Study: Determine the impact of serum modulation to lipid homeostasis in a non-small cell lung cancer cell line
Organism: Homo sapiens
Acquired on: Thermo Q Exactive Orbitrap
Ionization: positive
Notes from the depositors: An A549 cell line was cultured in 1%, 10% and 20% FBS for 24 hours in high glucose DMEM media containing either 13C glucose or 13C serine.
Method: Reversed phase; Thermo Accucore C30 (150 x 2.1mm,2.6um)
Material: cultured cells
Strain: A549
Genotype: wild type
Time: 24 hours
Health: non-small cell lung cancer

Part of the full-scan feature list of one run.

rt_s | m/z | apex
1204 | 780.210 | 1.1e5
1204 | 836.165 | 1.1e5
1205 | 824.653 | 5.1e5
1205 | 796.620 | 4.3e5
1205 | 847.795 | 1.6e5
1205 | 248.059 | 1.4e5
1205 | 646.581 | 1.2e5
1205 | 664.592 | 4.3e5
1205 | 680.612 | 1.4e5
1205 | 637.624 | 1.1e5
1205 | 419.352 | 9.9e4
1206 | 475.414 | 2.3e5
1206 | 702.548 | 1.8e5
1206 | 1338.409 | 1.7e5
1206 | 854.680 | 1.1e5
1206 | 832.700 | 5.1e5
1206 | 826.681 | 2.9e5
1207 | 1336.411 | 1.0e5
1208 | 851.639 | 2.2e5
1208 | 849.687 | 6.4e5
1208 | 844.670 | 5.6e5
1208 | 848.683 | 5.1e5
1208 | 850.668 | 4.8e5
1208 | 646.613 | 3.3e5
1208 | 506.512 | 1.9e5
1208 | 799.629 | 1.4e5
1208 | 553.459 | 1.4e5
1208 | 668.595 | 1.3e5
1209 | 784.666 | 3.6e5
1209 | 800.617 | 2.3e5
1209 | 850.634 | 2.2e5
1209 | 839.725 | 2.2e5
1209 | 856.710 | 1.9e5
1209 | 851.694 | 2.7e5
1209 | 854.704 | 1.5e5
1209 | 777.612 | 1.0e5
1209 | 498.470 | 1.0e5
1209 | 481.157 | 1.0e5
1209 | 496.276 | 9.7e4
1210 | 847.680 | 8.7e5
